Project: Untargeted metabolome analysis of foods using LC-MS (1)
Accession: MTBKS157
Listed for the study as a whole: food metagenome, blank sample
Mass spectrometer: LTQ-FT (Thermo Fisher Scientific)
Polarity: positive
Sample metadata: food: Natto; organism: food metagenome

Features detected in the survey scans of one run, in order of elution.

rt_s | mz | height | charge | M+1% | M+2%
1983 | 431.213 | 8.5e5 | - | - | -
1983 | 429.743 | 3.9e5 | - | - | -
1983 | 644.309 | 1.9e5 | - | - | -
1983 | 483.721 | 1.8e5 | - | - | -
1983 | 821.429 | 1.4e5 | - | - | -
1986 | 1239.533 | 7.6e5 | - | - | -
1986 | 674.315 | 5.5e5 | - | - | -
1986 | 546.309 | 5.0e5 | - | - | -
1986 | 564.767 | 4.9e5 | - | - | -
1986 | 261.144 | 3.6e5 | - | - | -
1986 | 429.493 | 3.5e5 | - | - | -
1986 | 366.201 | 3.3e5 | - | - | -
1991 | 346.233 | 1.2e6 | - | - | -
1991 | 253.670 | 7.8e5 | - | - | -
1991 | 417.212 | 6.0e5 | - | - | -
1991 | 614.747 | 4.2e5 | - | - | -
1991 | 1050.520 | 4.0e5 | - | - | -
1991 | 1073.507 | 3.9e5 | - | - | -
1991 | 552.229 | 3.6e5 | - | - | -
1991 | 357.213 | 2.9e5 | - | - | -
1991 | 847.065 | 2.2e5 | - | - | -
1991 | 481.244 | 1.8e5 | - | - | -
1991 | 545.326 | 1.3e5 | - | - | -
1995 | 367.677 | 1.2e6 | - | - | -
1995 | 999.502 | 1.1e6 | 1 | 54 | -
1995 | 787.381 | 9.6e5 | 1 | 51 | -
1995 | 575.305 | 7.6e5 | - | - | -
1995 | 601.319 | 3.8e5 | - | - | -
1998 | 424.218 | 1.2e6 | 2 | 37 | -
1998 | 442.266 | 1.1e6 | - | - | -
1998 | 958.444 | 9.9e5 | - | - | -
1998 | 706.339 | 9.8e5 | - | - | -
1998 | 470.297 | 3.3e5 | - | - | -
1998 | 487.251 | 3.1e5 | - | - | -
1998 | 481.132 | 2.1e5 | - | - | -
2002 | 838.428 | 9.9e5 | - | - | -
2002 | 403.255 | 9.5e5 | - | - | -
2002 | 419.719 | 7.3e5 | - | - | -
2002 | 744.374 | 5.6e5 | - | - | -
2002 | 447.245 | 3.8e5 | - | - | -
2002 | 840.428 | 3.6e5 | - | - | -
2002 | 371.228 | 3.4e5 | - | - | -
2002 | 612.827 | 2.8e5 | - | - | -
2002 | 530.276 | 2.7e5 | - | - | -
2002 | 316.186 | 2.7e5 | - | - | -
2002 | 797.349 | 2.1e5 | - | - | -
2006 | 373.208 | 1.3e6 | - | - | -
2006 | 749.367 | 1.2e6 | 1 | 39 | -
2006 | 673.316 | 9.2e5 | - | - | -
2006 | 415.255 | 9.0e5 | - | - | -
2006 | 387.224 | 4.2e5 | - | - | -
2006 | 962.237 | 4.2e5 | - | - | -
2006 | 772.717 | 3.9e5 | 3 | 157 | -
2006 | 431.249 | 3.5e5 | - | - | -
2006 | 303.192 | 2.8e5 | - | - | -
2006 | 373.245 | 2.6e5 | - | - | -
2006 | 839.168 | 1.8e5 | - | - | -
2006 | 676.336 | 1.6e5 | - | - | -
2010 | 580.038 | 9.5e5 | - | - | -
2010 | 275.653 | 8.2e5 | - | - | -
2010 | 443.249 | 8.1e5 | - | - | -
2010 | 795.346 | 6.6e5 | - | - | -
2010 | 579.786 | 6.6e5 | - | - | -
2010 | 424.171 | 5.4e5 | - | - | -
2010 | 843.094 | 5.2e5 | - | - | -
2010 | 646.347 | 4.6e5 | - | - | -
2010 | 748.638 | 3.4e5 | - | - | -
2010 | 464.231 | 3.0e5 | - | - | -
2010 | 289.176 | 1.9e5 | - | - | -
2010 | 518.831 | 1.7e5 | - | - | -
2014 | 584.152 | 7.9e5 | - | - | -
2014 | 845.394 | 4.7e5 | - | - | -
2014 | 655.288 | 4.1e5 | - | - | -
2014 | 689.874 | 3.3e5 | - | - | -
2014 | 431.287 | 3.3e5 | - | - | -
2014 | 344.182 | 3.2e5 | - | - | -
2014 | 346.198 | 2.1e5 | - | - | -
2014 | 555.037 | 1.8e5 | - | - | -
2018 | 429.271 | 9.8e5 | - | - | -
2018 | 539.757 | 9.7e5 | 2 | 50 | -
2018 | 527.319 | 9.3e5 | - | - | -
2018 | 320.160 | 9.1e5 | 1 | 18 | -
2018 | 496.253 | 7.5e5 | - | - | -
2018 | 1078.509 | 7.4e5 | - | - | -
2018 | 526.252 | 6.1e5 | - | - | -
2018 | 525.759 | 5.8e5 | 1 | 47 | -
2018 | 259.165 | 4.8e5 | - | - | -
2018 | 416.250 | 3.8e5 | - | - | -
2018 | 382.161 | 3.2e5 | - | - | -
2018 | 423.223 | 3.0e5 | - | - | -
2018 | 310.182 | 2.1e5 | - | - | -
2018 | 518.461 | 1.9e5 | - | - | -
2022 | 474.257 | 8.7e5 | - | - | -
2022 | 490.511 | 5.3e5 | 2 | 59 | -
2022 | 366.166 | 5.0e5 | - | - | -
2022 | 490.762 | 4.9e5 | - | - | -
2022 | 967.404 | 3.6e5 | - | - | -
2022 | 564.268 | 3.5e5 | - | - | -
2022 | 281.113 | 3.5e5 | - | - | -
2022 | 1051.511 | 3.2e5 | 1 | 61 | -
2022 | 352.150 | 3.0e5 | - | - | -
2026 | 545.256 | 1.2e6 | - | - | -
2026 | 1128.518 | 1.1e6 | 1 | 55 | -
2026 | 402.259 | 1.1e6 | 1 | 29 | -
2026 | 444.281 | 8.7e5 | - | - | -
2026 | 564.765 | 7.6e5 | 2 | 49 | -
2026 | 409.220 | 6.9e5 | - | - | -
2026 | 633.307 | 5.2e5 | - | - | -
2026 | 653.677 | 5.0e5 | 3 | 89 | -
2026 | 519.207 | 3.0e5 | - | - | -
2026 | 358.198 | 2.9e5 | - | - | -
2026 | 481.228 | 2.4e5 | - | - | -
2026 | 462.229 | 1.8e5 | - | - | -
2030 | 300.191 | 1.0e6 | - | - | -
2030 | 798.355 | 2.4e5 | - | - | -
2030 | 839.160 | 2.2e5 | - | - | -
2030 | 845.078 | 1.7e5 | - | - | -
2034 | 302.207 | 7.3e5 | - | - | -
2034 | 960.428 | 5.1e5 | - | - | -
2034 | 453.233 | 5.0e5 | - | - | -
2034 | 614.736 | 4.0e5 | - | - | -
2034 | 374.227 | 3.3e5 | - | - | -
2034 | 847.053 | 2.8e5 | - | - | -
2034 | 709.831 | 2.5e5 | - | - | -
2038 | 675.328 | 8.2e5 | - | - | -
2038 | 533.761 | 4.3e5 | - | - | -
2038 | 602.317 | 3.9e5 | - | - | -
2038 | 610.666 | 2.6e5 | - | - | -
2042 | 506.261 | 1.3e6 | 1 | 16 | -
2042 | 295.165 | 5.6e5 | - | - | -
2042 | 318.202 | 4.4e5 | - | - | -
2042 | 933.427 | 4.4e5 | - | - | -
2042 | 660.316 | 3.3e5 | - | - | -
2042 | 516.971 | 2.7e5 | - | - | -
2042 | 898.465 | 2.5e5 | - | - | -
2042 | 674.476 | 2.3e5 | - | - | -
2042 | 532.258 | 2.2e5 | - | - | -
2046 | 795.353 | 1.0e6 | 1 | 56 | -
2046 | 937.442 | 8.1e5 | - | - | -
2046 | 380.217 | 6.8e5 | - | - | -
2046 | 543.313 | 6.8e5 | - | - | -
2046 | 496.580 | 6.0e5 | - | - | -
2046 | 447.246 | 5.8e5 | - | - | -
2046 | 778.052 | 5.7e5 | 3 | 111 | -
2046 | 671.963 | 1.8e5 | - | - | -
2050 | 443.251 | 1.3e6 | - | - | -
2050 | 584.039 | 1.2e6 | - | - | -
2050 | 292.129 | 4.4e5 | - | - | -
2050 | 1051.496 | 3.2e5 | - | - | -
2054 | 265.154 | 1.3e6 | - | - | -
2054 | 665.369 | 7.5e5 | - | - | -
2054 | 555.284 | 6.5e5 | - | - | -
2054 | 701.323 | 6.3e5 | - | - | -
2054 | 424.172 | 6.2e5 | - | - | -
2054 | 744.367 | 3.9e5 | 2 | 60 | -
2054 | 288.191 | 3.6e5 | - | - | -
2054 | 803.386 | 3.4e5 | - | - | -
2054 | 537.515 | 3.3e5 | 2 | 59 | -
2054 | 804.385 | 3.3e5 | - | - | -
2054 | 584.538 | 3.0e5 | - | - | -
2054 | 396.213 | 2.7e5 | - | - | -
2058 | 871.493 | 1.2e6 | 1 | 48 | -
2058 | 575.305 | 1.1e6 | 1 | 29 | -
2058 | 1008.520 | 7.7e5 | 1 | 37 | -
2058 | 959.426 | 5.7e5 | - | - | -
2058 | 631.332 | 2.6e5 | - | - | -
2058 | 846.062 | 2.5e5 | - | - | -
2058 | 750.356 | 2.3e5 | - | - | -
2058 | 423.226 | 1.8e5 | - | - | -
2062 | 345.213 | 1.1e6 | - | - | -
2062 | 645.346 | 1.0e6 | - | - | -
2062 | 487.288 | 8.2e5 | - | - | -
2062 | 565.176 | 8.2e5 | - | - | -
2062 | 640.265 | 3.7e5 | - | - | -
2062 | 517.716 | 3.4e5 | - | - | -
2062 | 519.520 | 2.8e5 | - | - | -
2066 | 514.285 | 6.2e5 | - | - | -
2066 | 600.816 | 4.8e5 | - | - | -
2066 | 1127.635 | 3.2e5 | - | - | -
2066 | 496.915 | 3.1e5 | - | - | -
2066 | 378.203 | 2.6e5 | - | - | -
2066 | 563.832 | 2.5e5 | - | - | -
2070 | 574.274 | 1.2e6 | 2 | 54 | -
2070 | 401.287 | 7.5e5 | - | - | -
2070 | 366.166 | 7.2e5 | - | - | -
2070 | 602.312 | 5.8e5 | - | - | -
2070 | 656.362 | 5.8e5 | - | - | -
2070 | 343.190 | 5.3e5 | - | - | -
2070 | 704.361 | 4.4e5 | - | - | -
2070 | 897.466 | 2.7e5 | - | - | -
2070 | 685.815 | 1.6e5 | - | - | -
2074 | 840.454 | 8.4e5 | 1 | 46 | -
2074 | 607.272 | 8.2e5 | - | - | -
2074 | 1235.559 | 6.5e5 | - | - | -
2074 | 544.296 | 5.9e5 | - | - | -
2074 | 591.311 | 5.2e5 | - | - | -
2074 | 661.281 | 4.9e5 | - | - | -
2074 | 795.855 | 3.6e5 | - | - | -
2074 | 554.630 | 3.2e5 | - | - | -
2074 | 883.428 | 2.4e5 | - | - | -
